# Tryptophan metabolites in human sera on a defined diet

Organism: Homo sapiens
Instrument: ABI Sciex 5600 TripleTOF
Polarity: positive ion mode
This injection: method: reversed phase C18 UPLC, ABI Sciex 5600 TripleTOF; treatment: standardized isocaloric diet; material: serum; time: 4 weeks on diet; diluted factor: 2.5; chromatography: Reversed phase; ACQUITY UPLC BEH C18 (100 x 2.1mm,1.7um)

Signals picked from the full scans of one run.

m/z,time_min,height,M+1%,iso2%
299.174,12.04,9.3e2,-,-
451.370,12.04,5.4e2,-,-
300.180,12.04,3.8e2,-,-
499.363,12.04,2.0e2,-,-
381.236,12.04,2.0e2,-,-
499.393,12.04,1.8e2,-,-
247.159,12.04,1.8e2,-,-
355.152,12.04,1.7e2,-,-
263.196,12.04,1.3e2,-,-
265.135,12.04,1.3e2,-,-
227.190,12.08,9.6e2,-,-
297.202,12.08,8.1e2,-,-
368.249,12.08,5.5e2,-,-
267.188,12.08,3.5e2,-,-
221.141,12.08,3.1e2,-,-
384.346,12.08,2.6e2,-,-
337.205,12.08,2.5e2,-,-
210.133,12.08,2.5e2,-,-
309.204,12.08,2.4e2,-,-
199.116,12.08,2.4e2,-,-
179.125,12.08,2.3e2,-,-
381.275,12.08,2.2e2,-,-
171.097,12.08,2.0e2,-,-
311.184,12.08,2.0e2,-,-
327.118,12.08,1.9e2,-,-
209.103,12.08,1.5e2,-,-
329.291,12.08,1.4e2,-,-
270.308,12.08,1.3e2,-,-
271.149,12.08,8.8e1,-,-
441.302,12.11,1.0e3,-,-
459.316,12.11,6.1e2,-,-
121.112,12.11,5.2e2,-,-
313.183,12.11,3.6e2,-,-
392.335,12.11,3.3e2,-,-
367.256,12.11,2.9e2,-,-
335.223,12.11,2.5e2,-,-
167.123,12.11,2.5e2,-,-
149.108,12.11,2.2e2,-,-
369.321,12.11,1.6e2,-,-
267.154,12.11,1.0e2,-,-
129.079,12.11,8.0e1,-,-
335.165,12.15,9.8e2,29,-
186.078,12.15,9.4e2,-,-
335.278,12.15,8.9e2,-,-
98.969,12.15,8.8e2,-,-
275.216,12.15,7.6e2,-,-
126.973,12.15,6.2e2,-,-
423.289,12.15,4.7e2,-,-
283.220,12.15,4.5e2,-,-
114.101,12.15,4.5e2,-,-
220.204,12.15,3.8e2,-,-
158.170,12.15,3.7e2,-,-
181.104,12.15,3.6e2,-,-
99.977,12.15,2.9e2,-,-
380.326,12.15,2.6e2,-,-
273.200,12.15,2.5e2,-,-
188.075,12.15,2.5e2,-,-
114.981,12.15,2.5e2,-,-
269.171,12.15,1.9e2,-,-
195.158,12.15,1.6e2,-,-
351.220,12.15,1.6e2,-,-
94.072,12.15,1.1e2,-,-
181.142,12.15,1.0e2,-,-
151.089,12.15,9.4e1,-,-
237.211,12.19,7.0e2,-,-
369.233,12.19,6.3e2,-,-
328.287,12.19,3.9e2,-,-
332.259,12.19,3.5e2,-,-
61.043,12.19,2.7e2,-,-
84.003,12.19,2.2e2,-,-
324.222,12.19,2.2e2,-,-
128.965,12.19,2.1e2,-,-
325.287,12.19,1.5e2,-,-
407.256,12.19,1.3e2,-,-
129.065,12.19,1.1e2,-,-
462.337,12.23,9.2e2,-,-
149.037,12.23,7.9e2,-,-
193.179,12.23,6.0e2,-,-
279.125,12.23,4.8e2,-,-
91.061,12.23,3.4e2,-,-
249.176,12.23,2.3e2,-,-
310.274,12.27,5.6e2,-,-
305.195,12.27,4.0e2,-,-
177.072,12.27,2.6e2,-,-
442.392,12.27,2.6e2,-,-
70.996,12.27,1.3e2,-,-
124.976,12.31,9.7e2,-,-
418.307,12.31,6.6e2,-,-
491.381,12.31,5.9e2,-,-
351.274,12.31,5.5e2,-,-
239.191,12.31,5.0e2,-,-
437.274,12.31,5.0e2,-,-
373.231,12.31,4.3e2,-,-
301.178,12.31,3.4e2,-,-
396.290,12.31,3.3e2,-,-
140.081,12.31,3.3e2,-,-
241.278,12.31,3.3e2,-,-
123.110,12.31,2.2e2,-,-
486.424,12.31,1.8e2,-,-
280.191,12.31,1.4e2,-,-
221.176,12.34,5.4e2,-,-
383.339,12.34,4.7e2,-,-
393.344,12.34,2.7e2,-,-
222.173,12.34,2.3e2,-,-
447.348,12.38,9.9e2,-,-
200.185,12.38,5.5e2,-,-
179.162,12.38,4.3e2,-,-
372.229,12.38,2.0e2,-,-
237.136,12.38,1.5e2,-,-
253.169,12.42,1.0e3,-,-
213.172,12.42,6.7e2,-,-
53.016,12.42,4.3e2,-,-
125.107,12.42,4.1e2,-,-
375.284,12.42,3.7e2,-,-
163.127,12.42,1.4e2,-,-
478.354,12.42,1.3e2,-,-
124.098,12.46,5.8e2,-,-
199.192,12.46,5.4e2,-,-
492.382,12.46,4.3e2,-,-
173.096,12.46,3.8e2,-,-
277.175,12.46,3.2e2,-,-
341.285,12.46,3.2e2,-,-
136.125,12.46,3.1e2,-,-
147.130,12.46,3.1e2,-,-
263.192,12.46,2.6e2,-,-
295.187,12.46,2.6e2,-,-
97.962,12.46,2.6e2,-,-
90.514,12.46,2.1e2,-,-
151.126,12.46,1.9e2,-,-
307.186,12.46,1.6e2,-,-
219.161,12.46,1.6e2,-,-
119.096,12.46,1.4e2,-,-
203.202,12.46,1.4e2,-,-
270.310,12.46,1.3e2,-,-
103.964,12.46,1.2e2,-,-
141.104,12.46,1.1e2,-,-
189.183,12.50,9.6e2,-,-
226.207,12.50,8.9e2,-,-
372.356,12.50,5.0e2,-,-
80.055,12.50,5.0e2,-,-
217.129,12.50,4.8e2,-,-
373.266,12.50,3.3e2,-,-
69.998,12.50,3.0e2,-,-
55.012,12.50,2.9e2,-,-
169.139,12.50,2.5e2,-,-
123.128,12.50,2.3e2,-,-
321.244,12.50,1.1e2,-,-
311.183,12.50,7.5e1,-,-
363.305,12.54,4.2e2,-,-
267.226,12.54,4.1e2,-,-
153.141,12.54,3.6e2,-,-
201.185,12.54,2.4e2,-,-
169.103,12.54,1.9e2,-,-
240.222,12.54,1.7e2,-,-
347.224,12.57,7.6e2,-,-
241.207,12.57,5.0e2,-,-
69.049,12.57,2.4e2,-,-
135.130,12.57,2.2e2,-,-
395.251,12.57,2.0e2,-,-
53.846,12.57,9.6e1,-,-
315.256,12.61,5.1e2,-,-
108.090,12.61,4.4e2,-,-
237.211,12.61,4.4e2,-,-
387.285,12.61,4.3e2,-,-
354.303,12.61,4.3e2,-,-
239.115,12.61,4.1e2,-,-
193.142,12.61,3.8e2,-,-
215.150,12.61,3.8e2,-,-
118.097,12.61,3.6e2,-,-
251.192,12.61,3.6e2,-,-
150.142,12.61,3.0e2,-,-
187.080,12.61,2.7e2,-,-
371.361,12.61,2.6e2,-,-
179.125,12.61,2.4e2,-,-
198.170,12.61,2.0e2,-,-
197.140,12.61,1.3e2,-,-
381.357,12.65,9.5e2,-,-
209.176,12.65,4.7e2,-,-
491.365,12.65,4.2e2,-,-
341.278,12.65,4.1e2,-,-
165.107,12.65,2.0e2,-,-
319.226,12.69,6.1e2,-,-
328.286,12.69,3.3e2,-,-
337.239,12.69,3.2e2,-,-
234.117,12.69,1.4e2,-,-
305.246,12.69,1.1e2,-,-
369.284,12.73,7.3e2,-,-
271.222,12.73,7.2e2,-,-
330.304,12.73,2.3e2,-,-
262.283,12.77,8.1e2,-,-
343.327,12.77,5.7e2,-,-
435.331,12.77,4.2e2,-,-
386.373,12.77,3.6e2,-,-
479.363,12.77,3.1e2,-,-
157.101,12.77,2.8e2,-,-
300.179,12.77,2.5e2,-,-
273.199,12.77,2.4e2,-,-
324.328,12.80,4.8e2,-,-
364.326,12.80,4.1e2,-,-
367.341,12.80,4.1e2,-,-
345.186,12.80,2.9e2,-,-
265.209,12.80,2.4e2,-,-
303.190,12.80,2.3e2,-,-
307.188,12.80,1.8e2,-,-
277.248,12.80,1.8e2,-,-
293.208,12.80,1.8e2,-,-
242.311,12.80,1.4e2,-,-
323.185,12.80,1.3e2,-,-
466.350,12.84,5.1e2,-,-
275.193,12.84,2.7e2,-,-
275.219,12.84,2.0e2,-,-
279.264,12.88,7.0e2,-,-
456.410,12.88,5.3e2,-,-
471.354,12.88,5.2e2,-,-
345.290,12.88,4.6e2,-,-
439.379,12.88,4.4e2,-,-
359.369,12.88,4.2e2,-,-
483.414,12.88,3.7e2,-,-
313.179,12.88,3.2e2,-,-
409.270,12.88,2.9e2,-,-
321.282,12.88,2.9e2,-,-
55.011,12.88,2.8e2,-,-
349.324,12.92,7.7e2,-,-
342.821,12.92,4.9e2,-,-
396.289,12.92,4.7e2,-,-
495.318,12.92,4.6e2,-,-
393.343,12.92,3.0e2,-,-
389.347,12.92,2.4e2,-,-
215.204,12.92,2.4e2,-,-
320.258,12.92,2.2e2,-,-
274.215,12.92,2.0e2,-,-
407.294,12.92,1.9e2,-,-
409.804,12.92,1.9e2,-,-
336.170,12.92,1.7e2,-,-
331.229,12.92,1.6e2,-,-
222.171,12.92,1.6e2,-,-
329.272,12.96,9.1e2,-,-
352.287,12.96,8.5e2,-,-
368.284,12.96,5.3e2,-,-
269.205,12.96,5.1e2,-,-
353.285,12.96,2.9e2,-,-
393.263,12.96,2.6e2,-,-
359.259,12.96,1.9e2,-,-
382.245,12.96,1.8e2,-,-
385.228,12.96,1.1e2,-,-
239.190,13.00,8.0e2,-,-
463.408,13.00,5.1e2,-,-
296.219,13.00,3.7e2,-,-
351.220,13.00,2.7e2,-,-
344.393,13.00,2.5e2,-,-
183.157,13.00,2.3e2,-,-
277.172,13.00,1.6e2,-,-
195.158,13.03,1.0e3,-,-
229.169,13.03,8.8e2,-,-
203.202,13.03,8.8e2,-,-
171.119,13.03,7.5e2,-,-
493.378,13.03,7.4e2,-,-
227.190,13.03,6.8e2,-,-
281.281,13.03,5.2e2,-,-
423.409,13.03,4.3e2,-,-
361.240,13.03,3.8e2,-,-
177.145,13.03,3.0e2,-,-
263.267,13.03,2.0e2,-,-
123.127,13.03,1.3e2,-,-
290.243,13.07,6.0e2,-,-
257.154,13.07,4.9e2,-,-
335.260,13.07,4.2e2,-,-
184.092,13.07,3.9e2,-,-
395.291,13.07,2.7e2,-,-
372.792,13.07,2.0e2,-,-
139.125,13.07,1.7e2,-,-
193.142,13.07,1.4e2,-,-
447.330,13.11,9.2e2,-,-
291.191,13.11,9.1e2,-,-
357.848,13.11,8.8e2,38,-
398.811,13.11,4.3e2,-,-
342.823,13.11,3.6e2,-,-
351.256,13.11,3.5e2,-,-
392.304,13.11,3.3e2,-,-
343.829,13.11,3.0e2,-,-
381.356,13.11,2.6e2,-,-
321.246,13.11,2.5e2,-,-
479.391,13.11,2.2e2,-,-
379.301,13.11,2.2e2,-,-
350.336,13.11,2.2e2,-,-
387.288,13.11,2.0e2,-,-
249.211,13.15,6.7e2,-,-
399.316,13.15,3.9e2,-,-
227.225,13.15,3.2e2,-,-
403.801,13.15,3.1e2,-,-
332.256,13.15,3.0e2,-,-
365.274,13.15,2.7e2,-,-
337.207,13.15,2.6e2,-,-
400.820,13.15,2.3e2,-,-
261.250,13.15,2.2e2,-,-
191.200,13.15,1.9e2,-,-
323.220,13.15,1.8e2,-,-
309.204,13.15,1.8e2,-,-
280.268,13.15,1.4e2,-,-
318.278,13.19,1.0e3,-,-
492.370,13.19,1.0e3,-,-
381.281,13.19,8.7e2,-,-
439.321,13.19,7.7e2,-,-
285.238,13.19,4.6e2,-,-
370.293,13.19,3.9e2,-,-
487.354,13.19,3.4e2,-,-
237.174,13.19,3.4e2,-,-
199.191,13.19,2.7e2,-,-
347.202,13.19,2.5e2,-,-
111.126,13.19,2.2e2,-,-
369.233,13.19,1.7e2,-,-
355.336,13.19,1.5e2,-,-
265.171,13.19,1.4e2,-,-
359.267,13.23,5.9e2,-,-
282.277,13.23,3.8e2,-,-
395.254,13.23,2.2e2,-,-
300.181,13.23,2.1e2,-,-
253.170,13.23,2.0e2,-,-
409.393,13.26,9.8e2,-,-
425.314,13.26,7.1e2,-,-
356.338,13.26,3.3e2,-,-
309.241,13.26,2.9e2,-,-
355.296,13.26,1.2e2,-,-
310.272,13.30,7.3e2,-,-
405.254,13.30,7.1e2,-,-
426.317,13.30,6.9e2,-,-
312.290,13.30,5.7e2,-,-
221.177,13.30,4.8e2,-,-
409.309,13.30,2.9e2,-,-
477.426,13.30,2.6e2,-,-
333.244,13.30,2.3e2,-,-
311.261,13.30,2.1e2,-,-
405.309,13.30,1.5e2,-,-
450.354,13.34,6.4e2,-,-
125.107,13.34,6.2e2,-,-
153.106,13.34,3.0e2,-,-
418.297,13.34,2.7e2,-,-
266.205,13.34,1.4e2,-,-
470.428,13.38,7.9e2,-,-
307.224,13.38,4.1e2,-,-
445.422,13.38,3.4e2,-,-
371.361,13.38,2.7e2,-,-
442.358,13.38,2.6e2,-,-
321.243,13.38,2.5e2,-,-
396.321,13.38,2.1e2,-,-
291.228,13.38,2.0e2,-,-
279.124,13.38,1.6e2,-,-
253.209,13.42,1.0e3,-,-
476.857,13.42,8.7e2,-,-
473.878,13.42,8.0e2,59,-
337.240,13.42,7.8e2,-,-
465.365,13.42,7.1e2,65,-
281.206,13.42,6.6e2,-,-
188.148,13.42,6.5e2,-,-
109.110,13.42,6.0e2,-,-
495.893,13.42,5.9e2,-,-
480.370,13.42,5.0e2,-,-
212.188,13.42,4.4e2,-,-
142.136,13.42,4.1e2,-,-
230.200,13.42,4.0e2,-,-
170.135,13.42,4.0e2,-,-
243.238,13.42,2.8e2,-,-
462.888,13.42,2.5e2,-,-
198.172,13.42,2.3e2,-,-
135.093,13.42,2.3e2,-,-
451.863,13.46,9.0e2,-,-
478.388,13.46,8.6e2,-,-
194.136,13.46,7.4e2,-,-
443.347,13.46,6.5e2,38,-
409.367,13.46,6.2e2,-,-
430.349,13.46,5.0e2,-,-
399.816,13.46,4.5e2,-,-
415.321,13.46,4.2e2,-,-
421.835,13.46,4.2e2,-,-
210.133,13.46,3.4e2,-,-
323.261,13.46,3.2e2,-,-
349.226,13.46,3.0e2,-,-
220.205,13.46,2.6e2,-,-
242.238,13.46,2.5e2,-,-
259.197,13.46,2.2e2,-,-
355.153,13.46,1.6e2,-,-
167.051,13.46,1.3e2,-,-
372.792,13.46,1.3e2,-,-
366.340,13.49,9.5e2,-,-
407.829,13.49,8.7e2,47,-
316.261,13.49,7.3e2,-,-
433.321,13.49,5.2e2,-,-
385.812,13.49,5.1e2,-,-
52.021,13.49,4.4e2,-,-
305.193,13.49,4.3e2,-,-
55.044,13.49,3.6e2,-,-
355.285,13.49,3.3e2,-,-
377.801,13.49,3.0e2,-,-
299.329,13.49,2.8e2,-,-
409.805,13.49,2.8e2,-,-
378.310,13.49,2.1e2,-,-
81.076,13.49,1.7e2,-,-
91.061,13.49,1.5e2,-,-
464.372,13.53,7.1e2,-,-
245.254,13.53,6.9e2,-,-
